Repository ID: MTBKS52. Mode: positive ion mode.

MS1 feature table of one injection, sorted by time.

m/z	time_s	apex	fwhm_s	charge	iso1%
569.300	302	4.7e1	4	-	-
331.074	302	3.1e1	4	-	-
638.165	303	2.9e1	5	-	-
540.233	303	1.6e1	3	-	-
159.959	304	1.1e1	8	-	-
111.015	305	3.8e1	6	-	-
171.994	305	1.4e1	7	-	-
110.017	306	1.4e1	18	-	-
447.186	307	2.7e1	2	-	-
115.962	307	1.3e1	7	-	-
317.026	307	6.4e1	6	-	-
742.195	307	4.9e1	5	1	40
565.146	307	1.1e1	3	-	-
141.958	308	4.2e1	35	-	-
158.001	308	1.7e1	10	-	-
351.066	308	1.4e1	4	-	-
113.962	308	6.2e1	66	-	-
594.256	309	3.2e1	6	-	-
100.510	309	1.1e1	4	-	-
111.017	310	4.3e1	21	-	-
169.970	310	1.2e1	4	-	-
799.157	311	6.6e1	3	-	-
115.963	312	2.2e1	5	-	-
297.212	312	1.5e1	4	-	-
186.954	313	4.0e1	12	-	-
112.961	313	1.7e1	7	-	-
159.964	313	1.2e1	8	-	-
112.014	314	2.0e1	13	-	-
393.182	314	1.8e1	4	-	-
550.229	314	3.3e1	4	-	-
100.506	314	1.1e1	6	-	-
263.972	315	2.8e1	5	-	-
858.171	315	3.5e1	3	-	-
787.239	315	1.1e1	2	-	-
891.167	316	6.7e1	4	-	-
149.042	316	2.7e1	3	-	-
522.237	317	3.8e1	4	-	-
589.082	317	3.1e1	3	-	-
631.089	317	2.1e1	4	-	-
1041.157	318	4.1e1	5	-	-
757.176	318	3.9e1	4	-	-
1533.287	318	1.4e1	3	-	-
1007.223	319	4.4e1	3	-	-
1500.332	319	2.4e1	3	-	-
330.062	319	1.6e1	6	-	-
562.058	319	1.6e1	3	-	-
792.097	319	1.0e1	3	-	-
143.957	319	1.0e1	5	-	-
101.057	319	1.0e1	4	-	-
498.751	319	9.8e0	4	-	-
999.220	320	1.2e1	4	-	-
393.190	321	3.3e1	3	-	-
157.996	321	1.4e1	5	-	-
829.185	322	2.1e1	3	-	-
191.136	322	2.6e1	3	-	-
111.979	323	1.8e1	6	-	-
186.955	324	5.3e1	27	-	-
835.253	325	3.7e1	4	-	-
465.212	325	1.6e1	5	-	-
157.999	325	1.5e1	3	-	-
169.969	326	1.3e1	4	-	-
100.503	326	1.0e1	6	-	-
145.926	327	1.8e1	5	-	-
719.198	328	6.0e1	4	-	-
112.013	328	2.4e1	28	-	-
115.961	328	1.7e1	8	-	-
510.143	328	1.2e1	4	-	-
141.954	329	3.3e1	5	-	-
114.973	330	1.3e1	8	-	-
771.199	331	6.9e1	5	1	37
745.185	331	4.2e1	4	-	-
805.233	331	1.6e1	6	-	-
331.067	331	2.5e1	6	-	-
829.212	331	1.8e1	3	-	-
641.184	331	1.5e1	4	-	-
754.243	332	4.4e1	4	-	-
714.198	332	4.4e1	3	-	-
671.183	332	4.2e1	4	-	-
516.157	332	2.3e1	4	-	-
711.178	332	4.5e1	5	-	-
715.183	332	2.9e1	4	-	-
154.990	333	1.3e1	5	-	-
139.985	333	1.1e1	12	-	-
835.242	334	4.1e1	4	1	77
141.960	334	3.7e1	16	-	-
317.246	334	2.0e1	5	-	-
113.960	335	5.7e1	6	-	-
157.997	335	1.7e1	5	-	-
114.968	335	1.4e1	7	-	-
112.958	335	1.3e1	3	-	-
156.969	336	1.1e1	4	-	-
115.964	337	1.8e1	11	-	-
681.189	337	1.5e1	4	-	-
171.999	337	1.1e1	4	-	-
216.193	337	1.4e1	4	-	-
515.108	337	1.0e1	3	-	-
493.114	338	3.8e1	7	-	-
112.951	338	1.4e1	4	-	-
111.982	339	2.3e1	10	-	-
494.124	339	1.3e1	8	-	-
102.012	339	9.6e0	4	-	-
171.991	340	1.5e1	5	-	-
110.018	340	2.4e1	3	-	-
113.964	342	5.8e1	5	-	-
145.931	343	2.1e1	3	-	-
860.168	343	1.2e1	3	-	-
677.356	343	1.2e1	5	-	-
285.164	344	3.1e1	5	-	-
115.963	344	1.9e1	12	-	-
110.014	344	1.8e1	6	-	-
213.148	346	6.0e1	5	-	-
186.953	346	5.0e1	10	-	-
157.999	346	1.5e1	5	-	-
113.961	347	5.9e1	6	-	-
579.121	347	3.2e1	9	-	-
613.305	347	1.9e1	3	-	-
114.971	347	1.5e1	5	-	-
154.989	347	1.4e1	4	-	-
169.972	348	1.6e1	5	-	-
429.137	349	2.6e1	4	-	-
219.098	351	2.5e1	5	-	-
1122.937	351	1.3e1	2	-	-
117.956	351	1.0e1	4	-	-
1486.552	352	1.1e1	4	-	-
477.222	353	1.0e1	3	-	-
112.962	353	1.3e1	9	-	-
121.025	354	2.1e1	3	-	-
139.037	354	4.4e1	5	-	-
775.192	354	2.2e1	2	-	-
171.986	354	1.5e1	7	-	-
237.954	355	5.6e1	4	-	-
100.505	355	1.8e1	4	-	-
527.143	356	2.3e1	5	-	-
689.199	356	2.5e1	5	-	-
358.131	356	1.3e1	4	-	-
143.965	356	1.0e1	5	-	-
159.964	358	1.7e1	8	-	-
100.508	358	1.6e1	10	-	-
117.937	358	1.0e1	4	-	-
659.200	358	1.3e1	5	-	-
241.890	358	9.4e0	6	-	-
687.183	359	4.5e1	6	1	52
111.979	360	2.6e1	6	-	-
186.954	360	5.1e1	17	-	-
157.997	360	1.6e1	7	-	-
112.012	362	3.3e1	4	-	-
100.505	362	2.0e1	7	-	-
700.180	362	2.5e1	5	-	-
469.104	363	2.8e1	3	-	-
154.982	363	1.3e1	6	-	-
775.193	364	3.6e1	3	1	41
141.955	365	4.7e1	5	1	19
353.088	365	3.3e1	3	-	-
659.181	366	6.6e1	4	-	-
158.004	366	1.5e1	4	-	-
527.151	367	2.0e1	5	-	-
690.204	367	5.3e1	6	-	-
141.959	368	4.8e1	5	-	-
331.077	368	2.9e1	6	-	-
671.187	368	2.1e1	3	-	-
110.016	368	1.9e1	13	-	-
171.994	368	1.7e1	9	-	-
817.222	368	1.2e1	5	-	-
241.884	369	1.6e1	3	-	-
186.959	369	3.9e1	3	-	-
169.972	372	1.7e1	5	-	-
141.956	372	3.9e1	3	-	-
115.963	372	1.8e1	18	-	-
111.981	373	3.4e1	23	-	-
149.950	374	1.6e1	4	-	-
661.267	374	1.4e1	3	-	-
342.307	375	5.3e1	4	-	-
139.988	375	1.5e1	8	-	-
159.960	376	1.4e1	5	-	-
128.950	377	6.9e1	80	-	-
509.148	377	1.4e1	5	-	-
689.200	377	6.5e1	4	-	-
287.050	378	3.3e1	3	-	-
331.078	378	2.2e1	3	-	-
186.957	378	5.2e1	6	-	-
399.198	378	3.6e1	3	-	-
258.893	378	1.1e1	4	-	-
179.140	379	2.7e1	5	-	-
158.002	379	2.1e1	8	-	-
171.993	379	1.4e1	4	-	-
197.147	380	1.4e1	4	-	-
430.121	380	4.5e1	4	-	-
169.976	380	1.8e1	5	-	-
714.276	381	2.8e1	4	-	-
161.133	381	2.0e1	3	-	-
283.231	381	1.2e1	4	-	-
301.247	381	2.9e1	3	-	-
115.963	382	2.0e1	3	-	-
100.507	382	1.8e1	18	-	-
126.967	382	1.1e1	2	-	-
442.253	383	1.1e1	4	-	-
605.270	384	1.1e1	5	-	-
158.001	384	1.8e1	6	-	-
110.018	385	2.0e1	11	-	-
186.954	386	5.3e1	27	-	-
600.315	386	2.0e1	4	-	-
177.124	386	1.4e1	6	-	-
112.013	386	2.9e1	23	-	-
115.967	386	2.0e1	4	-	-
154.988	386	1.4e1	4	-	-
141.959	387	5.1e1	4	-	-
419.091	388	3.4e1	6	-	-
167.082	388	2.8e1	4	-	-
729.160	388	1.8e1	4	-	-
236.941	388	1.1e1	10	-	-
149.130	388	1.1e1	5	-	-
171.994	390	1.3e1	7	-	-
141.959	392	4.5e1	2	-	-
128.950	392	6.3e1	10	-	-
156.965	393	1.5e1	4	-	-
157.997	393	1.5e1	9	-	-
182.967	395	1.3e1	6	-	-
115.965	396	2.6e1	9	-	-
110.016	396	2.4e1	10	-	-
158.002	396	1.7e1	7	-	-
800.288	397	2.0e1	6	-	-
765.393	397	1.4e1	2	-	-
111.980	398	2.1e1	4	-	-
550.281	398	1.2e1	4	-	-
159.963	399	1.3e1	5	-	-
114.966	399	2.1e1	4	-	-
301.254	399	1.9e1	4	-	-
513.295	399	1.0e1	3	-	-
126.959	399	1.0e1	6	-	-
169.977	400	2.0e1	13	-	-
112.956	401	1.5e1	8	-	-
110.018	402	2.2e1	11	-	-
111.517	403	1.0e1	4	-	-
241.883	404	1.7e1	7	-	-
157.999	404	1.1e1	3	-	-
139.985	405	1.7e1	9	-	-
113.014	405	1.0e1	3	-	-
182.973	405	1.9e1	5	-	-
100.505	406	1.6e1	3	-	-
140.988	406	1.1e1	7	-	-
111.978	407	2.4e1	8	-	-
159.966	408	2.0e1	6	-	-
111.521	408	1.1e1	4	-	-
184.981	408	1.0e1	4	-	-
156.962	409	1.5e1	3	-	-
186.957	409	6.2e1	12	-	-
143.963	410	1.1e1	6	-	-
303.883	411	1.3e1	10	-	-
112.954	412	1.6e1	8	-	-
143.958	412	1.3e1	5	-	-
112.014	412	3.9e1	16	-	-
115.963	412	2.0e1	10	-	-
112.962	415	2.0e1	5	-	-
241.882	415	1.9e1	4	-	-
110.016	416	2.3e1	8	-	-
258.877	416	1.9e1	4	-	-
112.957	417	1.9e1	6	-	-
171.988	417	1.3e1	6	-	-
143.954	417	1.5e1	2	-	-
156.964	417	1.5e1	5	-	-
130.965	418	6.5e1	8	-	-
158.003	418	1.3e1	6	-	-
141.959	419	4.8e1	15	-	-
112.514	419	9.1e0	5	-	-
497.136	421	6.0e1	7	-	-
114.968	421	1.5e1	11	-	-
186.954	421	5.5e1	31	-	-
111.518	421	1.1e1	6	-	-
169.968	422	1.0e1	4	-	-
129.998	422	1.0e1	3	-	-
182.967	423	1.6e1	4	-	-
141.958	424	4.5e1	5	-	-
128.950	425	6.9e1	39	-	-
110.017	425	2.0e1	3	-	-
169.974	426	1.6e1	3	-	-
141.961	428	4.3e1	7	-	-
267.062	428	3.3e1	7	-	-
367.183	428	3.2e1	5	-	-
301.068	428	2.7e1	4	-	-
171.989	428	1.9e1	6	-	-
585.411	428	1.8e1	4	-	-
695.396	428	1.6e1	3	-	-
366.135	428	1.6e1	4	-	-
425.159	428	1.1e1	7	-	-
307.083	429	4.3e1	8	-	-
346.253	429	3.6e1	7	-	-
177.123	429	3.3e1	4	-	-
732.345	429	2.1e1	4	-	-
1091.477	429	1.9e1	4	-	-
374.289	429	1.8e1	7	-	-
328.245	429	1.5e1	3	-	-
149.130	429	6.4e1	4	1	16
135.111	429	2.1e1	5	-	-
709.375	429	1.8e1	4	-	-
107.085	429	1.2e1	3	-	-
159.119	430	3.1e1	5	-	-
163.039	430	1.0e1	4	-	-
365.130	430	5.9e1	5	-	-
360.271	430	5.5e1	8	-	-
384.148	430	2.3e1	5	-	-
311.214	430	2.2e1	5	-	-
277.205	430	2.0e1	6	-	-
110.021	430	1.6e1	5	-	-
111.985	430	1.3e1	3	-	-
361.282	430	1.3e1	4	-	-
133.099	431	1.9e1	5	-	-
594.266	431	1.6e1	2	-	-
154.979	431	1.0e1	4	-	-
139.985	432	2.3e1	2	-	-
497.140	433	6.0e1	5	1	35
111.520	433	1.6e1	8	-	-
114.971	434	1.1e1	10	-	-
154.985	435	1.7e1	2	-	-
171.993	435	1.6e1	10	-	-
115.963	436	1.6e1	7	-	-
159.961	436	1.7e1	7	-	-
169.979	437	1.8e1	4	-	-
114.975	437	1.1e1	5	-	-
145.930	438	2.3e1	7	-	-
117.960	438	9.9e0	8	-	-
141.957	438	4.3e1	9	-	-
117.935	438	1.2e1	4	-	-
128.948	439	6.4e1	5	-	-
111.982	439	2.5e1	9	-	-
112.959	440	2.0e1	4	-	-
114.970	441	1.6e1	7	-	-
112.013	442	3.2e1	11	-	-
182.969	443	1.7e1	5	-	-
110.016	443	2.9e1	14	-	-
100.505	443	2.3e1	9	-	-
128.951	444	5.9e1	3	-	-
158.000	444	1.5e1	7	-	-
115.963	444	2.5e1	7	-	-
186.955	446	6.0e1	11	-	-
154.988	446	1.9e1	8	-	-
159.962	446	1.8e1	10	-	-
111.516	446	1.0e1	6	-	-
112.015	448	3.9e1	19	-	-
241.877	448	2.0e1	4	-	-
238.063	450	3.0e1	3	-	-
147.114	451	5.7e1	5	-	-
323.079	451	4.5e1	5	-	-
283.055	451	3.2e1	5	-	-
158.003	451	1.8e1	4	-	-
159.965	451	1.8e1	9	-	-
324.079	452	1.7e1	5	-	-
145.926	452	1.6e1	10	-	-
117.962	452	1.1e1	4	-	-
157.079	452	1.0e1	4	-	-
111.981	453	2.6e1	15	-	-
159.115	454	4.3e1	7	-	-
167.139	454	2.6e1	5	-	-
612.283	455	6.3e1	5	-	-
213.145	455	5.8e1	3	-	-
177.127	455	4.9e1	8	-	-
186.957	455	4.8e1	7	-	-
507.358	455	4.2e1	5	-	-
367.152	455	4.1e1	7	-	-
736.378	455	2.8e1	5	-	-
151.108	455	1.8e1	4	-	-
251.070	455	1.4e1	5	-	-
1101.559	455	1.2e1	5	-	-
301.253	455	5.0e1	6	-	-
386.162	455	2.4e1	5	-	-
883.460	455	1.9e1	5	-	-
253.064	455	1.8e1	6	-	-
269.079	456	1.0e1	2	-	-
362.285	456	6.1e1	6	-	-
267.062	456	4.9e1	5	-	-
426.170	456	2.6e1	8	-	-
521.296	456	2.1e1	4	-	-
253.071	456	1.7e1	4	-	-
283.240	456	1.5e1	3	-	-
376.305	457	2.4e1	6	-	-
364.151	457	9.2e0	4	-	-
696.370	458	1.3e1	4	-	-
141.958	458	4.8e1	20	-	-
139.983	458	2.1e1	4	-	-
112.960	458	1.7e1	5	-	-
427.186	458	1.2e1	7	-	-
196.140	459	2.8e1	3	-	-
309.162	459	2.7e1	5	-	-
171.097	459	1.7e1	2	-	-
111.079	459	1.2e1	5	-	-
569.361	460	1.9e1	3	-	-
167.140	460	1.4e1	4	-	-
767.374	460	1.4e1	4	-	-
135.115	460	2.9e1	8	-	-
133.098	460	2.7e1	10	-	-
180.146	461	5.0e1	6	-	-
119.084	461	2.3e1	7	-	-
485.226	461	2.2e1	4	-	-
273.074	461	2.1e1	5	-	-
139.986	461	1.5e1	4	-	-
107.083	461	1.1e1	5	-	-
271.082	462	6.8e1	5	-	-
105.070	462	1.5e1	3	-	-
113.961	462	6.1e1	5	-	-
171.988	462	1.6e1	5	-	-
186.952	463	5.0e1	8	-	-
